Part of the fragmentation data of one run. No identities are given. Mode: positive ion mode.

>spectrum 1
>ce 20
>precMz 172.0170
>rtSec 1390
        mz    Abund %
---------------------
   55.9328        100
   57.9341         36
   68.2643         14

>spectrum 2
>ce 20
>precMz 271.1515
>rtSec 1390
        mz    Abund %
---------------------
   55.9325         53
   67.0620         47
  105.9582         93
  121.0641         95
  132.9043         88
  143.9566        100
  168.9257         74
  212.2358         79
  251.9617         81
  254.2471         63

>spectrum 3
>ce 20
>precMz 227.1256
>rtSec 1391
        mz    Abund %
---------------------
   43.0555         83
   61.0396        100
  105.0926         21
  162.0612         21
  192.0013         81
  204.7780         21

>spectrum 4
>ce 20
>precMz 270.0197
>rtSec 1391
        mz    Abund %
---------------------
   46.0364         90
   55.9371         63
  108.9572         78
  160.9073         63
  242.2456         80
  254.2396        100

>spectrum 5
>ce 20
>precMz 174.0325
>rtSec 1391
        mz    Abund %
---------------------
   44.9920         56
   45.0346         34
   55.9348        100
   70.9629         10

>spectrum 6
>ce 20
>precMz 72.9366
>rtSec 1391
        mz    Abund %
---------------------
   55.9352        100
   69.9300         14

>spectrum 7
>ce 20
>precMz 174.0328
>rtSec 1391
        mz    Abund %
---------------------
   43.0538         90
   55.0543        100
   60.9853         47
   63.0012         71

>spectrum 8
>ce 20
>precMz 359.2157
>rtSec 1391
        mz    Abund %
---------------------
   57.0690         98
  209.9377         73
  240.9694         93
  256.9408         93
  294.9352        100
  297.1362         20
  302.7079         20
  359.2207         53

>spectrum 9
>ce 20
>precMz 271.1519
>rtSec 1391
        mz    Abund %
---------------------
   56.9633         65
   82.9594         92
  126.9288         42
  150.9356         84
  159.0164        100
  180.9879         55
  181.1065         95
  242.2448         65
  252.1814         16
  254.2447         74

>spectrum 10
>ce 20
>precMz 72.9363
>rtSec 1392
        mz    Abund %
---------------------
   55.9336        100

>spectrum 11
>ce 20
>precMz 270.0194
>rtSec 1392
        mz    Abund %
---------------------
   43.0184         63
   55.9349         70
   61.0387         87
   71.0858         87
   90.0401         87
  109.1015         70
  130.9781         87
  178.9213        100
  183.9106         67
  208.9538         67

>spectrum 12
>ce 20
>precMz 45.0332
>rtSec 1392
        mz    Abund %
---------------------
   44.3180        100

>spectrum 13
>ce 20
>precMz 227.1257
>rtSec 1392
        mz    Abund %
---------------------
   45.0325        100
   46.0647         46
   57.0702         71
  187.1026         19

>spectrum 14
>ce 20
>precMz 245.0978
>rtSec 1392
        mz    Abund %
---------------------
   58.0656        100
  109.5719         14
  124.2723         14
  125.5441         14
  152.4130         14
  206.8640         70

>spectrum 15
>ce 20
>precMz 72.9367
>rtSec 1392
        mz    Abund %
---------------------
   45.0353         86
   55.9343        100
   72.9362         78

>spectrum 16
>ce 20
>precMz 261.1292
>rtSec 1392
        mz    Abund %
---------------------
   56.9427         53
  130.9796         82
  135.9442         61
  207.0740         16
  261.1268        100

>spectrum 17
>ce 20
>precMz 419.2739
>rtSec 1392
        mz    Abund %
---------------------
   58.0393         28
  111.1206          5
  204.8744         26
  229.8560         17
  316.1760          6
  341.2639         20
  346.9192         14
  359.2126          7
  384.2354         18
  419.2712        100

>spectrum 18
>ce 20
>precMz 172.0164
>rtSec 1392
        mz    Abund %
---------------------
   90.7334        100

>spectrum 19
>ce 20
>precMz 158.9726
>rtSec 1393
        mz    Abund %
---------------------
   55.9346        100
   56.9402         38
   60.0524         26

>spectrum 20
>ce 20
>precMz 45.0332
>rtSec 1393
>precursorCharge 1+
        mz    Abund %
---------------------
   41.3962        100

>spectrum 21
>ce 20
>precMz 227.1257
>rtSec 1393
        mz    Abund %
---------------------
   50.0136         46
   53.0393        100
   55.0551         47
   70.0523         11
  121.0658         37

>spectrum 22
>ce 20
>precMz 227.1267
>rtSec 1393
        mz    Abund %
---------------------
   41.0379         96
   43.0185        100
   61.9826         16
   64.9132         16

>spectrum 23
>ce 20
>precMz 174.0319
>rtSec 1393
        mz    Abund %
---------------------
   44.9935         66
   56.9618        100
  129.6881         15
  155.0635         87

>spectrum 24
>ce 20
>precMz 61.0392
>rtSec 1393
        mz    Abund %
---------------------
   43.3337        100

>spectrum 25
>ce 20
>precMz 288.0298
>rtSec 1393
        mz    Abund %
---------------------
   44.0111         95
   58.0731        100
  112.9655         36
  120.9532         64
  123.9096         75

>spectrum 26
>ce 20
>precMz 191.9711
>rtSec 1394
        mz    Abund %
---------------------
   50.9438         31
   55.9347        100
  110.1024         31

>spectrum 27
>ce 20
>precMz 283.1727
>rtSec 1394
        mz    Abund %
---------------------
   43.0548         68
   44.0278         74
   45.0335        100
   55.0529         49
   56.0580         78
   72.0889         55
   91.0593         26
   97.0993         59
  140.4704         74
  191.1776         54

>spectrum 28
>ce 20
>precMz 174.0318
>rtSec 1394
        mz    Abund %
---------------------
   69.3149        100
   86.5198        100
  163.8388        100

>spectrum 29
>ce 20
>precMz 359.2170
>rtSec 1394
        mz    Abund %
---------------------
   55.0555        100
   71.0849         45
  197.8776         39
  202.8724         46
  316.0258         39
  317.1147         46
  317.8456         90
  323.3271         13
  359.2182         82

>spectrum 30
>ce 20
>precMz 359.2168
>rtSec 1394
        mz    Abund %
---------------------
   57.0677         28
   61.0394         56
  129.0673         49
  166.8501         12
  206.8614         33
  225.2799         12
  283.2070         53
  359.2170        100

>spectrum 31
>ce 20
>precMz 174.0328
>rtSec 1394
        mz    Abund %
---------------------
   51.9401        100

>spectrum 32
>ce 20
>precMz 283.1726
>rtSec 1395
        mz    Abund %
---------------------
   45.0328        100
   57.0700          9
   69.0702         62
   74.0325         51
   89.0610         43
  111.0794         37
  137.9525         26
  184.1662         20
  192.1909         30
  213.1162         20

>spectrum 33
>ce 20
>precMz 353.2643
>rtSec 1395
        mz    Abund %
---------------------
   45.0339        100
   61.0396         57
  114.0893         11
  128.9375         54
  165.0919         53
  203.8482         42

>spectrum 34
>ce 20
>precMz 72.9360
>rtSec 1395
        mz    Abund %
---------------------
   55.9346        100
   67.6243         15
   67.9439         15
   68.9164         15

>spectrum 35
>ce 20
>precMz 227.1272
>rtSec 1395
        mz    Abund %
---------------------
   45.0325        100
   87.7257         18
   88.8539         18
  168.9568         35
  171.3629         18

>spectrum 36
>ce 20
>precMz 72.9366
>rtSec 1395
        mz    Abund %
---------------------
   48.4138          9
   55.9338        100
   55.9614         21

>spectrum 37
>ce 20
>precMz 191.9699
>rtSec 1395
        mz    Abund %
---------------------
  134.8920        100

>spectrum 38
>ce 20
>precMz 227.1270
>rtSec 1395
        mz    Abund %
---------------------
   45.0335        100
   57.0320         84
  100.7005         12
  184.9697         80

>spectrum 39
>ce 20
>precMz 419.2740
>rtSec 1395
        mz    Abund %
---------------------
   43.0546         53
   55.0437          9
   61.0386         45
  123.0175          9
  150.8917          9
  179.0157         31
  185.9601         33
  206.7914          9
  419.2736        100

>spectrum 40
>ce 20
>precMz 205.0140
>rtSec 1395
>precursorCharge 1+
        mz    Abund %
---------------------
   56.9416        100
   57.7249         22
  178.0316         92

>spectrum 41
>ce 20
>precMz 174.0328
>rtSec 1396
        mz    Abund %
---------------------
   45.9397        100
   66.6019        100
   98.3174        100

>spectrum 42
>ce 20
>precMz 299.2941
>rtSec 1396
        mz    Abund %
---------------------
   43.0528         77
   45.0347        100
   69.0695         53
   76.9317         45
   85.1001         28
  112.9622         39
  117.0916         40
  193.9992         47

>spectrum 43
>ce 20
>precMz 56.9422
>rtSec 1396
        mz    Abund %
---------------------
   55.9335         69
   56.9418         28
   56.9641         59
   57.9345        100
   69.9377         61
   71.9267         10
   73.7490         10
   74.6398         10
  108.7837         10
  131.1564         10

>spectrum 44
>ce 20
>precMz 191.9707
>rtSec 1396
        mz    Abund %
---------------------
   55.9344         55
   72.2089         18
   75.9929         18
  170.9641        100

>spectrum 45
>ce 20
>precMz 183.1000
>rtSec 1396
        mz    Abund %
---------------------
   40.9695        100
  167.0591         80

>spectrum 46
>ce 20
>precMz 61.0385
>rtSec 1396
        mz    Abund %
---------------------
   50.1371        100
   56.1571        100

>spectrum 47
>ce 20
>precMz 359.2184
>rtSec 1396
        mz    Abund %
---------------------
   57.0355        100
   61.0396         73
   66.9808         12
  146.9273         49
  167.7999         35
  183.9326         57
  359.2155         88

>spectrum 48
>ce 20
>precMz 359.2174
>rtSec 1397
        mz    Abund %
---------------------
   43.0537        100
  157.0149         51
  232.1800         54

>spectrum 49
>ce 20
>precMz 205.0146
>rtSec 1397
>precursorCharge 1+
        mz    Abund %
---------------------
   47.1492         16
   56.9420         60
   64.5553         16
   68.7117         16
   84.9598         75
  106.8303         16
  122.6517         16
  163.0033        100

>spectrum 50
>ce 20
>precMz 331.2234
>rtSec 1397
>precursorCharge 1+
        mz    Abund %
---------------------
   44.0139         75
   55.0532         50
   55.9349         49
   57.0709         64
   67.0532         46
  168.9254         46
  193.9870         51
  245.9822         59
  249.0294         54
  331.2215        100

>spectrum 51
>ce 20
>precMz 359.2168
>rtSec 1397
        mz    Abund %
---------------------
   45.0333         51
   56.0255         67
  102.9466         51
  267.2302         12
  267.2634         51
  289.8714         45
  333.0706         12
  359.2184        100

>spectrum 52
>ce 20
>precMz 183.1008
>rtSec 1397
        mz    Abund %
---------------------
   73.5601        100
   80.6663        100

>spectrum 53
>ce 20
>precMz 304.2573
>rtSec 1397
        mz    Abund %
---------------------
   42.0104        100
  104.0143         13
  107.9282         74
  134.9107         56
  135.0801         68
  158.9827         63
  182.9613         62
  184.9655         75
  199.8286         43
  211.9056         72

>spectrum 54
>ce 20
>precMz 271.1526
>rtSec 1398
        mz    Abund %
---------------------
   40.3592         13
   45.0322         69
   55.9331         37
   56.3657         13
   57.0698        100
  127.1110         20
  132.9009         62
  150.9361         58
  152.9314         55
  254.2454         39

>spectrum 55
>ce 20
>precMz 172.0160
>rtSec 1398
        mz    Abund %
---------------------
   43.4662         21
   54.6317         21
   60.3234         21
   69.0688        100
   78.3678         21

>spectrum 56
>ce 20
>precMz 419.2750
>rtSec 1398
        mz    Abund %
---------------------
   52.9899         25
  136.9723         25
  247.8650         97
  261.2110        100
  334.1414         25
  346.9673         56
  359.2313         83
  360.2210         67
  419.2783         97

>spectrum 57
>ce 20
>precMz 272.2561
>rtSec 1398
        mz    Abund %
---------------------
  125.9427        100
  127.0545         39
  174.9827         82
  181.1737         18
  247.0853         71

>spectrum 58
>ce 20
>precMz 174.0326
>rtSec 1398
        mz    Abund %
---------------------
   47.1082         43
   55.9381        100
  116.1873         43
  145.6138         43

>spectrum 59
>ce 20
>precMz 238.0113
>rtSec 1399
        mz    Abund %
---------------------
   45.0347        100
   49.8037          9
   56.9417         61
   73.0272         51
   73.3850          9
   84.3090          9
  118.9409         45
  152.9299         45
  176.8105          9

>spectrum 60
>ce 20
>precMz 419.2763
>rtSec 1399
        mz    Abund %
---------------------
   48.9863         12
   71.9594         12
   85.8719         12
  175.8984         12
  210.0524         53
  225.8248         79
  359.2156         25
  419.2747        100

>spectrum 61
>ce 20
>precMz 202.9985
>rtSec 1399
        mz    Abund %
---------------------
   45.6695         18
   56.9416         80
   72.9372        100
  118.6260         18
  149.6720         18

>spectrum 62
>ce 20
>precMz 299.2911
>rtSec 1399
        mz    Abund %
---------------------
   45.0348        100
   57.0698         58
   97.1024         48
  131.1092         25
  161.0798         47
  177.9118         51
  186.9393         31
  210.1432          9
  247.9165          9
  299.2936         35

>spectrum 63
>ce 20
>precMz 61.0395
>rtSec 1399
        mz    Abund %
---------------------
   57.2792        100

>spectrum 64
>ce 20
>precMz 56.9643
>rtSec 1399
        mz    Abund %
---------------------
   55.9360         68
   56.9419         55
   56.9644        100

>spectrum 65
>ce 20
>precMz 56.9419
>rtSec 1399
        mz    Abund %
---------------------
   55.9343        100
   81.7626          7
  163.2920          7
  193.3106          7
  356.5854          7
  374.4817          7
  539.4392          7
  628.0210          7

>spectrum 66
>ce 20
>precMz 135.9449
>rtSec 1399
        mz    Abund %
---------------------
   56.9327        100
  108.5248         36

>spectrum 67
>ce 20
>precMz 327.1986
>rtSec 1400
        mz    Abund %
---------------------
   45.0343        100
   53.9382         97
   55.9349         57
   57.0697         67
   72.9374         97
  102.0536         63
  189.9789         52
  214.8670         52
  263.8338         46
  268.0242         48

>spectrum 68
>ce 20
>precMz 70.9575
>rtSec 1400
        mz    Abund %
---------------------
   55.9329        100
   66.6096         14

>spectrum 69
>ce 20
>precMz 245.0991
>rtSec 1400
        mz    Abund %
---------------------
   43.0538         33
   57.0690        100
  108.9574         17
  203.9131         10

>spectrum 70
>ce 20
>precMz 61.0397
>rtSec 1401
        mz    Abund %
---------------------
   51.1594        100

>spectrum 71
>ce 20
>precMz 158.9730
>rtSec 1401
        mz    Abund %
---------------------
   55.9345         54
   56.9413        100
   94.1515          4

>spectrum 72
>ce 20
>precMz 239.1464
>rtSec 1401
        mz    Abund %
---------------------
   43.0186          9
   45.0336        100
   45.6481          5
   55.9338         11
   74.0298         16
   82.0743          8
  132.9006         13
  206.9931          9

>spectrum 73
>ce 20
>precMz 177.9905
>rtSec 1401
        mz    Abund %
---------------------
   56.9635        100
   56.9727         17
  174.9657         17

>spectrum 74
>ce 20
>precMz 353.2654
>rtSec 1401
        mz    Abund %
---------------------
   55.0530         52
   57.0705        100
  113.8678         11
  147.0073         45

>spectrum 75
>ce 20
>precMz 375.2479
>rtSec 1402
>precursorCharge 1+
        mz    Abund %
---------------------
   46.9400          3
   57.0688         16
  111.0126         12
  229.0369          3
  249.1081         19
  256.8905          4
  274.9048         13
  375.2465        100

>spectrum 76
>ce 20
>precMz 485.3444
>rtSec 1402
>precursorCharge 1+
        mz    Abund %
---------------------
   50.9438         16
   52.9671         16
  133.0844        100
  142.8955         16
  147.0798         43
  206.2426         16
  239.8929         39
  316.1855         70
  332.7603         48
  349.1422         73

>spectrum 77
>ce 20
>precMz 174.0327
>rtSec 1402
        mz    Abund %
---------------------
   41.0387         63
   45.9418         15
   57.9331         69
   72.9855         71
  156.9343        100

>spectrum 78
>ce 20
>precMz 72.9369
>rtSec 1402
        mz    Abund %
---------------------
   55.9342        100
   56.9347         44
   58.0694         14
   64.5351         14
   72.9382         55

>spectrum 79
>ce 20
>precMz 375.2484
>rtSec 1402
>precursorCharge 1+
        mz    Abund %
---------------------
   72.9362         34
  171.8900          6
  214.8648         13
  217.2749          6
  242.8154          6
  246.8530         15
  285.0241         23
  289.2192         27
  309.0356          6
  375.2497        100

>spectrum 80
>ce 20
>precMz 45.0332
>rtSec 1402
        mz    Abund %
---------------------
   41.4609        100
   41.4933        100

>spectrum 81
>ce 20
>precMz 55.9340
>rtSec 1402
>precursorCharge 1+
        mz    Abund %
---------------------
   55.9342        100

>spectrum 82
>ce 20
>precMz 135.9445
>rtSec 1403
        mz    Abund %
---------------------
   44.3849        100
  106.4877        100
  116.5807        100

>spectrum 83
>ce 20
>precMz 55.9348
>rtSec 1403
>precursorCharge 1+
        mz    Abund %
---------------------
   46.7593         12
   55.9332        100

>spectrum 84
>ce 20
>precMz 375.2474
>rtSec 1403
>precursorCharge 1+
        mz    Abund %
---------------------
   46.0643         15
  225.0016          5
  234.8636         14
  375.2511        100

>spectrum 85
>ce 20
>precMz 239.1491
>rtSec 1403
        mz    Abund %
---------------------
   45.0334        100
   56.9421         20

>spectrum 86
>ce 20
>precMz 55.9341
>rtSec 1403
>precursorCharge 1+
        mz    Abund %
---------------------
   55.1557         16
   55.9336         52
   55.9582        100

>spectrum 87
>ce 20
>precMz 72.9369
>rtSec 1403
        mz    Abund %
---------------------
   55.9336        100

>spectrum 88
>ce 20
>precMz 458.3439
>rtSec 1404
        mz    Abund %
---------------------
   43.0537        100
   46.9013         14
   87.9835         14
  134.0486         86
  247.2072         97
  325.2774         57
  342.9303         43
  350.8888         40
  377.3770         81
  398.8987         36

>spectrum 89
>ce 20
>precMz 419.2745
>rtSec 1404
        mz    Abund %
---------------------
  162.8326         43
  284.2636        100
  328.7932         15
  353.1214         15
  419.2779         88

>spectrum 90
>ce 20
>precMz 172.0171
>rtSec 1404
        mz    Abund %
---------------------
   55.9346        100
   77.0350         15
   86.9545         17
   98.1507         15

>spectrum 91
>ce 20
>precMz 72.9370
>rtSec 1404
        mz    Abund %
---------------------
   45.9802         16
   55.9343        100
   72.9353         29

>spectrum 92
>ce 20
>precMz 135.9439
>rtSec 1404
        mz    Abund %
---------------------
  114.4018        100

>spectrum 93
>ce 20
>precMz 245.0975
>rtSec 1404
        mz    Abund %
---------------------
   55.0179         27
   57.0711        100
   58.0648         30
   73.1630          6
  135.7316          6

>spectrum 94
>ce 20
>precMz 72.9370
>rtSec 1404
        mz    Abund %
---------------------
   52.9739         29
   55.9347        100
   56.9344         90
   58.2096         29
   65.3191         29

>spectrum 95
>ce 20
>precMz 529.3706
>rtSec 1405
        mz    Abund %
---------------------
   45.0345         80
   57.0723         34
   70.0944         20
   73.0287        100
  359.1960         20
  375.3886         20
  403.2425         64
  440.8164         64

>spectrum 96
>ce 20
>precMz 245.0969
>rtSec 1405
        mz    Abund %
---------------------
   41.0391        100
   56.9705         52
   58.0647         31
   71.0868         88
  148.8943         11

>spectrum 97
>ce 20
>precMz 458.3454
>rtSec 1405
        mz    Abund %
---------------------
   48.0427          5
   57.0676         27
  163.8392        100
  186.8874         25
  205.8635          5
  311.2917         20
  315.1776         15
  415.2637         15

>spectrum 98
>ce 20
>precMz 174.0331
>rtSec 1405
        mz    Abund %
---------------------
   94.8207         43
  100.9439        100
  118.0345         43

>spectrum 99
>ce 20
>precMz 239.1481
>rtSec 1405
        mz    Abund %
---------------------
   45.0336        100
   55.0533         18
   55.9344         15
   72.9376         17
  103.0532         16
  168.9232         12
  194.0204          4

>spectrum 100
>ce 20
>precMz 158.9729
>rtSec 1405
        mz    Abund %
---------------------
   55.9345         62
   56.9412        100
   70.9586         45
  130.0629         28

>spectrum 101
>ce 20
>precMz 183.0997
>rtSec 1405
        mz    Abund %
---------------------
   55.0170        100
   70.8663         22
  116.0501         22

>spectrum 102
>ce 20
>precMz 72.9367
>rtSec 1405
        mz    Abund %
---------------------
   55.9341        100
   56.0047          7

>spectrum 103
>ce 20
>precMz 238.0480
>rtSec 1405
        mz    Abund %
---------------------
   42.0328         40
   45.0332        100
   55.9345         41
   58.0346          8
   61.0394         47
   71.0846         46
   73.0313         52
  102.9466         38
  151.9767         49
  190.9992         50

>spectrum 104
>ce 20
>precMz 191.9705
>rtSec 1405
        mz    Abund %
---------------------
   53.8584         18
   55.9406         45
   58.9432        100
  120.7237         18
  149.0250         96

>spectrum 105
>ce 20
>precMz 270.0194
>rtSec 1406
        mz    Abund %
---------------------
   43.0189         64
   45.0326         86
   70.0748         98
  105.0429         76
  132.9031        100
  133.9724         56
  177.0241         56
  186.9334         61
  194.9436         47

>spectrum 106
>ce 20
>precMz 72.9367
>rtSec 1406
        mz    Abund %
---------------------
   55.9341        100

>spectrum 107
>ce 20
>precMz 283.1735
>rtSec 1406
        mz    Abund %
---------------------
   41.0390         53
   45.0332        100
   51.5198          9
   57.0742         67
   59.0506         53
   79.0541         49
   81.0693         55
  163.0209         40
  240.2654         44
  256.9987         34

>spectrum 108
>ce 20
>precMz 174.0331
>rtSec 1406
        mz    Abund %
---------------------
   58.2708         18
  147.0204        100

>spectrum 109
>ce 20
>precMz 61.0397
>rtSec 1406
        mz    Abund %
---------------------
   44.0200        100
   52.2466         31

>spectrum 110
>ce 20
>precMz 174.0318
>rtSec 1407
        mz    Abund %
---------------------
   86.0730        100
  130.5343        100
  170.4649        100

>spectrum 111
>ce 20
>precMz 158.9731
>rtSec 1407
        mz    Abund %
---------------------
   40.2634          9
   41.3780          9
   55.0169         49
   56.9410        100
   62.4649          9
  115.5089          9
  118.9790          9

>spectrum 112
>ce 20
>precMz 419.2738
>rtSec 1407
        mz    Abund %
---------------------
  223.8617         53
  227.0763          8
  227.8659         18
  233.8379         35
  234.1133          9
  289.8528         40
  350.1501         42
  359.2198         30
  377.9601         58
  419.2711        100

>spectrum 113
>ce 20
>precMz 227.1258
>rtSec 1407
        mz    Abund %
---------------------
   44.7964         82
   48.2324         82
   58.0790         82
   84.6499         82
  140.9781         82
  149.9394        100

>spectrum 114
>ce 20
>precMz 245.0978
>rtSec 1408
        mz    Abund %
---------------------
   71.0833        100
   72.9628         18
  202.9756         94
  245.0987         57

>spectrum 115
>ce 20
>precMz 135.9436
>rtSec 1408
        mz    Abund %
---------------------
   54.1634        100

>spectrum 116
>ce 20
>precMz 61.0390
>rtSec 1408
        mz    Abund %
---------------------
   43.9839        100

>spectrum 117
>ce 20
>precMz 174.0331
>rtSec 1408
        mz    Abund %
---------------------
   55.9337        100
   59.3798         22
  127.7906         22

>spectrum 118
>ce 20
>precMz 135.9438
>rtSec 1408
        mz    Abund %
---------------------
   95.6920        100

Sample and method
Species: Homo sapiens
Instrument: Bruker TIMS tof MS
Extract: FASP residue (concentrate)
Material: urine
Run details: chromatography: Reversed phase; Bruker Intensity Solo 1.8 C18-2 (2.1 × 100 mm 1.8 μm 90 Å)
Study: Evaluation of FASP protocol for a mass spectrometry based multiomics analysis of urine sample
